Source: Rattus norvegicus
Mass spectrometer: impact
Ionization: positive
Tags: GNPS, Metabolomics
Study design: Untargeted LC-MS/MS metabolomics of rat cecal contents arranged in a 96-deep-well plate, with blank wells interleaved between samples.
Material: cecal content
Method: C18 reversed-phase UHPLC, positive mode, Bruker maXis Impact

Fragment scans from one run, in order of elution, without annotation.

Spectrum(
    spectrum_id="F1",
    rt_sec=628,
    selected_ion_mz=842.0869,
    masses=[117.089, 447.282, 563.362, 621.412, 389.244, 505.324, 175.131, 679.450, 233.167, 115.070],
    heights=[100, 74, 72, 72, 66, 62, 55, 48, 47, 45]
)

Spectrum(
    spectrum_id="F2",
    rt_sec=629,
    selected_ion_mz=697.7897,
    masses=[697.787, 190.898, 447.279, 454.279, 623.387, 431.774, 208.909],
    heights=[100, 25, 9, 7, 6, 6, 6]
)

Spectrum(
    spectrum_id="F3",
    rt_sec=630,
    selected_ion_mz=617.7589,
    masses=[539.995, 477.976, 615.571, 558.007, 455.979, 393.962, 475.987, 413.968, 331.948, 415.962],
    heights=[100, 41, 34, 31, 29, 17, 17, 12, 12, 11]
)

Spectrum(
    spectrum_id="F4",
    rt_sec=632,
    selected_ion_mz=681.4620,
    masses=[679.443, 190.898, 117.089, 678.102, 175.131, 389.243, 678.446, 108.083, 133.083, 519.308],
    heights=[100, 50, 38, 37, 33, 32, 26, 24, 23, 21]
)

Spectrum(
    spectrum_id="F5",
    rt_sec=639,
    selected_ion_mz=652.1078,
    masses=[447.276, 505.321, 175.129, 99.077, 649.423, 475.804, 448.276, 477.304, 405.232, 637.402],
    heights=[100, 100, 98, 97, 88, 67, 57, 57, 55, 50]
)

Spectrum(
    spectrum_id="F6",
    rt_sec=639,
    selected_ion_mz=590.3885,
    masses=[587.535, 590.384, 588.539, 310.304, 380.237, 107.964, 587.475, 587.402, 588.382, 447.285],
    heights=[100, 64, 50, 16, 6, 6, 5, 5, 5, 5]
)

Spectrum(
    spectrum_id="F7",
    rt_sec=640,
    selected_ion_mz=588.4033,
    masses=[505.326, 389.240, 563.354, 438.285, 467.814, 117.085, 467.295, 409.252],
    heights=[100, 89, 85, 81, 80, 79, 78, 66]
)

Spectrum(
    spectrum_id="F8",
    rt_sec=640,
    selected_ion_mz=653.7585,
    masses=[653.758, 447.278, 380.232, 115.072, 504.310, 475.292, 505.321, 563.360, 117.088, 562.355],
    heights=[100, 6, 6, 5, 5, 5, 5, 5, 5, 4]
)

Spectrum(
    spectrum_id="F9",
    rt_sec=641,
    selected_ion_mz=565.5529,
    masses=[310.304, 282.273, 299.299, 311.306, 327.330, 281.290, 309.324, 565.558, 283.278, 300.302],
    heights=[100, 100, 37, 27, 22, 17, 15, 11, 10, 7]
)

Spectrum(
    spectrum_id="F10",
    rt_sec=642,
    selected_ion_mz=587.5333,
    masses=[587.535, 563.368, 389.246, 447.283, 175.131, 505.320, 564.368, 409.257, 371.230, 496.327],
    heights=[100, 3, 3, 3, 2, 2, 2, 2, 2, 1]
)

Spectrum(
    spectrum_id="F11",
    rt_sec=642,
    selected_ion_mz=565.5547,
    masses=[310.304, 282.273, 299.299, 327.331, 311.307, 565.555, 283.274, 281.288, 309.318, 328.338],
    heights=[100, 100, 37, 28, 27, 22, 17, 15, 13, 8]
)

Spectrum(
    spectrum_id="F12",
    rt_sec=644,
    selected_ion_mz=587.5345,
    masses=[587.535, 505.319, 563.362, 447.289, 107.965, 380.242, 371.234],
    heights=[100, 2, 2, 2, 2, 2, 1]
)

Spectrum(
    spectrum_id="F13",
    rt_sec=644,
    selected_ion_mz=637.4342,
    masses=[447.277, 621.411, 99.077, 563.365, 424.263, 505.325, 175.130, 431.271, 593.376, 419.260],
    heights=[100, 83, 80, 75, 63, 61, 59, 55, 53, 49]
)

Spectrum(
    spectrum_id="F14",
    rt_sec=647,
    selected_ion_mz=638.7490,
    masses=[638.749, 505.326, 535.349, 419.250, 389.246, 453.275, 117.088, 621.397, 477.300, 447.275],
    heights=[100, 12, 8, 8, 7, 7, 6, 6, 5, 5]
)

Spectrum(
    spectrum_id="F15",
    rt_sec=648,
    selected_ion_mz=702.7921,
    masses=[702.789, 355.060, 117.088, 177.108, 356.062, 299.057, 432.265, 359.019, 409.252, 157.122],
    heights=[100, 30, 19, 13, 10, 9, 9, 9, 9, 8]
)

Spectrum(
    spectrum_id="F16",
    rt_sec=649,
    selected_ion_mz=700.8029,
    masses=[359.020, 355.063, 117.086, 697.440, 563.354, 389.246, 698.959, 698.435, 175.130, 157.107],
    heights=[100, 92, 90, 78, 68, 67, 65, 62, 58, 55]
)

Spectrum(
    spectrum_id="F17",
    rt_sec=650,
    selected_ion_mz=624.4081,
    masses=[622.013, 624.408, 539.993, 558.000, 477.977],
    heights=[100, 12, 9, 6, 5]
)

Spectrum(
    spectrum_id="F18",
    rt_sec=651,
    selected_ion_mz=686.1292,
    masses=[190.898, 177.109, 389.243, 284.809, 117.088, 447.278, 391.221, 233.167, 682.441, 175.130],
    heights=[100, 41, 39, 37, 35, 35, 35, 33, 29, 28]
)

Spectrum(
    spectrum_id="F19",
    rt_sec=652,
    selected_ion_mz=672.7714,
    masses=[672.767, 447.277, 563.358, 669.417, 670.438, 621.409, 117.087, 409.260, 446.261, 87.042],
    heights=[100, 9, 6, 6, 6, 5, 5, 5, 5, 5]
)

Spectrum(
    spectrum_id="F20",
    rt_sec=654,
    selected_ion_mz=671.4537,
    masses=[117.088, 505.315, 157.119, 668.444, 669.416, 621.405, 669.912, 99.075, 175.127, 447.274],
    heights=[100, 99, 97, 88, 83, 76, 74, 62, 61, 57]
)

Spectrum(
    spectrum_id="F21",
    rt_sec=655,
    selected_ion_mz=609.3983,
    masses=[609.396, 107.963, 447.283, 563.364, 505.328, 496.315, 175.126, 525.841, 389.237, 438.276],
    heights=[100, 8, 7, 6, 6, 5, 4, 4, 4, 4]
)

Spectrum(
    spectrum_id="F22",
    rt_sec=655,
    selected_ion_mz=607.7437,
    masses=[447.280, 505.320, 409.760, 380.236, 409.261, 604.398, 563.364, 117.084, 331.194, 389.235],
    heights=[100, 94, 59, 56, 54, 53, 49, 46, 44, 44]
)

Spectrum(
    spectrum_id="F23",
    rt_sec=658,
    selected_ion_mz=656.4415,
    masses=[447.284, 453.277, 438.279, 361.210, 505.323, 409.257, 99.077, 395.246, 389.236, 535.336],
    heights=[100, 98, 97, 92, 89, 83, 81, 77, 76, 76]
)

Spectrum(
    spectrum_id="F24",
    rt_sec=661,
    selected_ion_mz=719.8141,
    masses=[447.279, 233.169, 432.258, 89.057, 635.413, 389.240, 435.244, 548.853, 409.258, 175.132],
    heights=[100, 89, 80, 65, 64, 63, 60, 58, 57, 56]
)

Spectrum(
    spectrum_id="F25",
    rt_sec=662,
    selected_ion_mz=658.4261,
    masses=[658.427, 395.245, 424.260, 158.961, 505.316, 453.280, 477.292, 419.246, 535.335, 175.124],
    heights=[100, 7, 6, 6, 6, 5, 5, 5, 4, 4]
)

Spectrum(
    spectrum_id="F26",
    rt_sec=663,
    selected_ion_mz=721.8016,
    masses=[721.798, 371.225, 621.397, 563.359, 490.294, 719.463, 151.081, 157.098, 461.285, 432.260],
    heights=[100, 6, 6, 6, 5, 5, 5, 5, 5, 5]
)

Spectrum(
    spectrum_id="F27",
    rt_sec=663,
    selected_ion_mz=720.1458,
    masses=[447.277, 375.226, 179.111, 623.390, 177.109, 117.088, 157.119, 563.361, 151.083, 461.282],
    heights=[100, 72, 67, 65, 64, 63, 59, 59, 57, 57]
)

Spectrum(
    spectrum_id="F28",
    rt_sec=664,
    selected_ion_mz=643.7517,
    masses=[643.751, 607.383, 563.363, 117.088, 622.399, 467.293, 447.274, 402.749, 505.314, 175.129],
    heights=[100, 8, 7, 6, 5, 5, 5, 5, 5, 4]
)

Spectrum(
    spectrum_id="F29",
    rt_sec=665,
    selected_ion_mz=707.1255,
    masses=[707.125, 389.237, 410.239, 117.088, 99.076, 468.284, 621.393, 115.070, 563.360, 375.220],
    heights=[100, 6, 4, 4, 3, 3, 3, 3, 3, 3]
)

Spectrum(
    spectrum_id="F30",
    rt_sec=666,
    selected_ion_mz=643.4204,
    masses=[643.416, 505.315, 447.268, 433.268, 489.307, 640.398, 607.386, 117.087, 313.190, 496.313],
    heights=[100, 7, 6, 6, 6, 6, 5, 5, 4, 4]
)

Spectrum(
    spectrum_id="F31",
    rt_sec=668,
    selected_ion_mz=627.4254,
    masses=[409.253, 621.399, 389.240, 505.322, 355.057, 467.295, 223.056, 438.273, 624.412, 447.276],
    heights=[100, 85, 81, 77, 64, 58, 58, 55, 50, 45]
)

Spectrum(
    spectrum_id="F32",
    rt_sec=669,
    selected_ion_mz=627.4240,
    masses=[447.278, 158.957, 563.356, 389.239, 505.322, 467.299, 117.087, 621.408, 438.270, 409.252],
    heights=[100, 99, 93, 88, 75, 74, 71, 71, 53, 51]
)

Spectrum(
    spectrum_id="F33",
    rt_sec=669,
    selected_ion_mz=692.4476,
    masses=[692.449, 190.896, 475.288, 467.297, 417.257, 447.281, 496.318, 637.391, 351.217, 679.450],
    heights=[100, 12, 5, 5, 5, 5, 4, 4, 4, 4]
)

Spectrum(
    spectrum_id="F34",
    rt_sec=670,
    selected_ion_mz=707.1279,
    masses=[707.124, 117.088, 391.220, 563.362, 526.325, 439.274, 621.401, 679.432, 468.294, 438.268],
    heights=[100, 9, 9, 8, 8, 6, 6, 6, 6, 5]
)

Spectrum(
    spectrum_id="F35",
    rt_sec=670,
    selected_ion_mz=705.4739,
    masses=[497.307, 175.127, 563.359, 381.223, 410.245, 177.105, 233.168, 380.233, 157.092, 447.269],
    heights=[100, 79, 63, 59, 58, 57, 57, 55, 54, 54]
)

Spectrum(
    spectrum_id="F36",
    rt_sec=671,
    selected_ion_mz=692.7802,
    masses=[692.782, 190.895, 389.236, 621.395, 117.088, 467.291, 447.276, 438.276, 563.359, 175.126],
    heights=[100, 12, 10, 9, 8, 8, 8, 8, 7, 7]
)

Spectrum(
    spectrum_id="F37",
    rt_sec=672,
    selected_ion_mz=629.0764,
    masses=[629.077, 447.277, 505.318, 467.296, 438.278, 621.398, 563.359, 380.232, 389.238, 409.255],
    heights=[100, 8, 7, 6, 5, 5, 5, 4, 4, 4]
)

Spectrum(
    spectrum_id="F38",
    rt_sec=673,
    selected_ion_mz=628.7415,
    masses=[628.741, 621.398, 389.238, 447.279, 563.358, 158.960, 505.321, 467.299, 117.087, 371.232],
    heights=[100, 8, 7, 7, 6, 5, 5, 4, 4, 4]
)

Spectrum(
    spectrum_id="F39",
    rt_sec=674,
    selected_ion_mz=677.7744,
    masses=[677.774, 447.278, 651.407, 190.895, 117.087, 482.295, 621.402, 90.975, 409.262, 395.237],
    heights=[100, 5, 4, 4, 4, 4, 4, 4, 4, 4]
)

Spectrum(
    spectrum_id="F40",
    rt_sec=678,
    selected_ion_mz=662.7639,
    masses=[662.763, 158.958, 90.974, 226.943, 563.355, 402.250, 371.230, 389.240, 621.403, 375.221],
    heights=[100, 18, 13, 11, 10, 9, 9, 8, 8, 7]
)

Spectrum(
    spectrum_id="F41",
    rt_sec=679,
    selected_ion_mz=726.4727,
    masses=[726.471, 226.948, 115.071, 563.348, 447.279, 158.960, 90.975, 497.307, 505.320, 677.780],
    heights=[100, 9, 8, 8, 8, 7, 7, 7, 6, 6]
)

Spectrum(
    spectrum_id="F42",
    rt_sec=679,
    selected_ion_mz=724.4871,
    masses=[721.458, 175.128, 87.043, 361.211, 233.169, 475.297, 511.320, 722.135, 563.371, 395.237],
    heights=[100, 74, 69, 69, 67, 63, 61, 58, 57, 49]
)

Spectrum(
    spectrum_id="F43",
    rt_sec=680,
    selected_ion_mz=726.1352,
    masses=[726.136, 226.946, 87.039, 99.076, 389.241, 158.961, 475.294, 117.087, 352.789, 439.762],
    heights=[100, 11, 9, 9, 9, 8, 7, 6, 6, 6]
)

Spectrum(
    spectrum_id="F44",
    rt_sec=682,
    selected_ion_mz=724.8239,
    masses=[438.274, 190.897, 439.269, 117.089, 447.285, 563.367, 158.959, 497.311, 99.077, 505.323],
    heights=[100, 86, 84, 76, 76, 72, 68, 64, 61, 61]
)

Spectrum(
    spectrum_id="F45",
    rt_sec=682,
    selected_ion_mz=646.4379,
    masses=[621.402, 380.734, 505.322, 447.281, 380.236, 563.360, 389.241, 117.088, 496.315, 158.959],
    heights=[100, 84, 68, 67, 64, 64, 59, 59, 53, 51]
)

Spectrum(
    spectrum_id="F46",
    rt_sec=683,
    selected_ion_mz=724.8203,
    masses=[117.087, 439.263, 226.945, 721.457, 175.129, 681.411, 721.807, 497.805, 623.395, 679.438],
    heights=[100, 69, 66, 58, 53, 49, 44, 44, 44, 43]
)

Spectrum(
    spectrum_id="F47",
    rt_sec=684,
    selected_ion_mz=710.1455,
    masses=[707.452, 706.786, 663.107, 157.119, 447.286, 621.398, 707.125, 226.945, 525.326, 186.123],
    heights=[100, 67, 60, 57, 48, 42, 41, 41, 40, 36]
)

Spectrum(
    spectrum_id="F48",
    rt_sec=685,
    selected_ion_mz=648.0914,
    masses=[648.090, 389.244, 447.278, 409.255, 438.274, 380.235, 117.088, 621.399, 175.128, 505.320],
    heights=[100, 8, 7, 6, 6, 6, 6, 6, 4, 4]
)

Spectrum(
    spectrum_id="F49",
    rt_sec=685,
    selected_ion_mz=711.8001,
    masses=[711.799, 226.951, 446.285, 117.090, 447.281, 158.963, 679.448, 695.431, 475.297, 157.102],
    heights=[100, 7, 6, 4, 4, 4, 4, 3, 3, 3]
)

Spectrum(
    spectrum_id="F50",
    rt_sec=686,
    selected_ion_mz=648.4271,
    masses=[648.426, 447.280, 496.315, 117.087, 409.258, 621.400, 505.322, 467.295, 380.239, 438.278],
    heights=[100, 8, 6, 6, 6, 5, 5, 5, 5, 5]
)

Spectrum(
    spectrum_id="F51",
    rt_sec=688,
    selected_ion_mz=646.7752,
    masses=[389.241, 447.279, 505.323, 563.362, 380.235, 467.293, 117.088, 175.129, 438.277, 621.403],
    heights=[100, 86, 74, 74, 74, 70, 69, 64, 62, 60]
)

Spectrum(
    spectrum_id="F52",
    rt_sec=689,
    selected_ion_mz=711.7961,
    masses=[711.798, 621.402, 504.314, 389.241, 447.279, 446.275, 438.279, 446.778, 679.450, 649.927],
    heights=[100, 5, 5, 5, 4, 4, 4, 4, 4, 3]
)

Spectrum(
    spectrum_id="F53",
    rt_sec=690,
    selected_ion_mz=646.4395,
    masses=[447.278, 505.318, 389.244, 409.259, 563.361, 117.089, 621.400, 438.279, 380.234, 175.128],
    heights=[100, 89, 77, 75, 73, 68, 62, 60, 45, 43]
)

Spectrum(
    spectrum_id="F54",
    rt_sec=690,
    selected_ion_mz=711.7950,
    masses=[711.798, 417.255, 446.272, 117.089, 562.352, 621.391, 389.239, 388.237, 475.292, 447.279],
    heights=[100, 8, 7, 6, 5, 5, 5, 4, 4, 4]
)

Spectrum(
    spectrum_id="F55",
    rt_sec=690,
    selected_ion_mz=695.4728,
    masses=[226.944, 117.087, 158.959, 692.454, 467.300, 438.779, 87.041, 115.072, 424.267, 419.255],
    heights=[100, 66, 61, 55, 42, 38, 35, 32, 32, 29]
)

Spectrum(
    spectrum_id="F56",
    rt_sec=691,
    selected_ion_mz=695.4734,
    masses=[226.946, 621.398, 158.961, 648.105, 648.431, 175.130, 190.897, 389.243, 419.254, 482.305],
    heights=[100, 89, 85, 66, 64, 60, 56, 52, 44, 42]
)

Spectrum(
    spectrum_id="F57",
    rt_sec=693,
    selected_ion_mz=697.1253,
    masses=[697.125, 226.945, 158.960, 175.128, 90.972, 505.327, 438.277, 447.280, 648.751, 424.265],
    heights=[100, 9, 9, 8, 6, 6, 5, 5, 5, 5]
)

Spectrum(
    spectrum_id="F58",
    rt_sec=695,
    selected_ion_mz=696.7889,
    masses=[696.790, 158.961, 226.950, 117.089, 447.281, 505.323, 482.307, 679.449, 438.277, 419.255],
    heights=[100, 19, 16, 10, 8, 7, 7, 6, 6, 5]
)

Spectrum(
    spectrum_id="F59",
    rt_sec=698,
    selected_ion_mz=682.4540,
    masses=[682.449, 679.447, 226.947, 158.961, 402.253, 107.965, 380.241, 680.443, 175.129, 409.264],
    heights=[100, 9, 7, 7, 6, 5, 5, 5, 5, 5]
)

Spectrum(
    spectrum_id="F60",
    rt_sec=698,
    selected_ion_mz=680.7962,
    masses=[226.948, 489.311, 447.285, 460.287, 677.389, 678.130, 158.960, 563.363, 371.230, 216.919],
    heights=[100, 77, 70, 67, 60, 60, 57, 54, 53, 45]
)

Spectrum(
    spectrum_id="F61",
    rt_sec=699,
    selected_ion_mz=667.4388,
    masses=[667.444, 226.947, 158.961, 90.975, 447.280, 648.098, 563.366, 389.239, 621.409, 162.995],
    heights=[100, 25, 13, 8, 7, 6, 6, 5, 5, 4]
)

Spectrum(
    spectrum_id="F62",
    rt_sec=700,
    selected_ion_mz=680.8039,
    masses=[226.947, 373.237, 402.254, 563.366, 157.119, 175.132, 158.961, 665.428, 447.282, 678.442],
    heights=[100, 63, 61, 59, 58, 56, 53, 52, 52, 52]
)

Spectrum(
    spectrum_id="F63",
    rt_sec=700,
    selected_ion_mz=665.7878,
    masses=[158.961, 226.947, 389.242, 351.224, 525.337, 663.439, 186.118, 662.773, 409.256, 496.319],
    heights=[100, 84, 63, 35, 33, 30, 29, 28, 27, 27]
)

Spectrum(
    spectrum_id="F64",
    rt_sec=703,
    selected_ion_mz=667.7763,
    masses=[667.775, 447.283, 226.946, 117.087, 505.319, 621.402, 158.962, 438.279, 389.245, 380.239],
    heights=[100, 10, 10, 9, 9, 9, 8, 7, 7, 5]
)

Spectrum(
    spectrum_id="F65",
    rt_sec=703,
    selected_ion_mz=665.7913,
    masses=[447.283, 226.948, 158.960, 389.243, 563.369, 117.089, 621.402, 409.258, 496.829, 467.298],
    heights=[100, 90, 86, 74, 72, 70, 69, 65, 57, 54]
)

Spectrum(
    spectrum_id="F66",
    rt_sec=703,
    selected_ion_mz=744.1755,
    masses=[117.087, 409.259, 739.461, 162.993, 410.247, 447.274, 226.946, 463.272],
    heights=[100, 49, 48, 44, 40, 40, 37, 37]
)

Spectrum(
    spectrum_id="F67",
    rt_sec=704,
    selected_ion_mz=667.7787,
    masses=[667.777, 226.948, 438.280, 389.244, 447.284, 621.409, 505.325, 158.962, 563.366, 380.238],
    heights=[100, 11, 9, 8, 7, 7, 7, 6, 5, 5]
)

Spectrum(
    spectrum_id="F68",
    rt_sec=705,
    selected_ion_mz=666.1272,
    masses=[447.286, 226.948, 158.962, 621.406, 409.264, 438.276, 467.802, 563.367, 117.089, 496.322],
    heights=[100, 88, 75, 68, 64, 50, 43, 42, 40, 40]
)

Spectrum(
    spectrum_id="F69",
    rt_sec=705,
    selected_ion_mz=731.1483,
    masses=[731.150, 226.947, 158.962, 87.043, 447.283, 475.798, 482.296, 438.290, 554.866, 727.966],
    heights=[100, 16, 12, 6, 5, 5, 4, 4, 4, 4]
)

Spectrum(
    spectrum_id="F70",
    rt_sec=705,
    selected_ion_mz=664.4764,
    masses=[621.407, 447.284, 409.259, 175.129, 438.281, 226.948, 389.241, 505.324, 563.367, 117.089],
    heights=[100, 99, 97, 79, 78, 70, 70, 67, 66, 66]
)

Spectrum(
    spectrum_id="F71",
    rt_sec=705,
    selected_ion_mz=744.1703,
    masses=[226.948, 468.289, 158.962, 243.939, 216.922, 563.357, 90.972, 505.333, 175.130, 157.116],
    heights=[100, 98, 90, 85, 80, 80, 75, 73, 63, 62]
)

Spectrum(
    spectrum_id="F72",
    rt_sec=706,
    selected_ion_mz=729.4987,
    masses=[158.960, 226.950, 727.455, 563.369, 521.324, 475.302, 438.789, 388.239, 460.291, 463.275],
    heights=[100, 76, 57, 52, 49, 47, 47, 46, 40, 38]
)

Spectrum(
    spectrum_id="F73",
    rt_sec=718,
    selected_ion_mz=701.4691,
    masses=[701.472, 226.949, 158.962, 489.319, 90.975, 563.366, 698.443, 699.444, 117.089, 518.332],
    heights=[100, 40, 32, 10, 9, 8, 8, 7, 7, 7]
)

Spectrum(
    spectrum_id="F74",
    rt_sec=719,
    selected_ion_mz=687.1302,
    masses=[687.129, 667.786, 685.428, 667.447, 226.947, 467.300, 380.240, 389.246, 621.424, 679.456],
    heights=[100, 16, 16, 12, 11, 9, 9, 9, 8, 8]
)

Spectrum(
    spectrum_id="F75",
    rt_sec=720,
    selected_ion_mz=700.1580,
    masses=[226.948, 158.962, 90.974, 698.439, 491.311, 696.698, 467.305, 447.280, 679.457, 402.259],
    heights=[100, 49, 31, 25, 22, 22, 20, 19, 18, 17]
)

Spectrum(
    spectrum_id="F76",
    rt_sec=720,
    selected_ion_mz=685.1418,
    masses=[679.452, 438.285, 447.286, 467.301, 117.091, 505.325, 682.131, 621.412, 175.131, 563.372],
    heights=[100, 85, 81, 81, 77, 70, 65, 64, 61, 61]
)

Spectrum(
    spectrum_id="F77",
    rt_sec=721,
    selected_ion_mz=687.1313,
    masses=[687.129, 467.303, 226.950, 496.335, 438.282, 621.412, 505.324, 389.249, 667.788, 87.042],
    heights=[100, 11, 9, 8, 8, 8, 7, 7, 7, 7]
)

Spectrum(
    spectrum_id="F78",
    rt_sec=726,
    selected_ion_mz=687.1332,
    masses=[687.135, 679.455, 438.283, 389.248, 447.292, 505.333, 467.309, 380.247, 226.950, 409.263],
    heights=[100, 7, 7, 6, 5, 5, 5, 5, 4, 4]
)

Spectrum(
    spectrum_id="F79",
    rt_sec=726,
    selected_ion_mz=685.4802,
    masses=[447.290, 496.324, 563.375, 505.332, 117.089, 438.786, 409.266, 679.455, 380.245, 496.829],
    heights=[100, 92, 92, 92, 87, 83, 81, 78, 77, 70]
)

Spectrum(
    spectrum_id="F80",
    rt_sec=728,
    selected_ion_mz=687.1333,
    masses=[687.134, 467.303, 679.461, 447.290, 505.330, 389.248, 496.327, 158.962, 563.371, 621.418],
    heights=[100, 7, 7, 6, 6, 5, 5, 5, 4, 4]
)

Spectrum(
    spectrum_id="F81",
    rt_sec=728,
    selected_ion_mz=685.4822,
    masses=[447.286, 679.456, 505.335, 389.248, 380.244, 409.264, 157.103, 621.419, 496.325, 226.951],
    heights=[100, 79, 76, 71, 64, 64, 58, 55, 49, 48]
)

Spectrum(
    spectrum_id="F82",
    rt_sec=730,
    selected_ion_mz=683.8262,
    masses=[679.458, 447.288, 175.131, 505.337, 467.305, 438.287, 186.125, 389.256, 226.949, 563.372],
    heights=[100, 95, 87, 86, 86, 83, 83, 78, 75, 71]
)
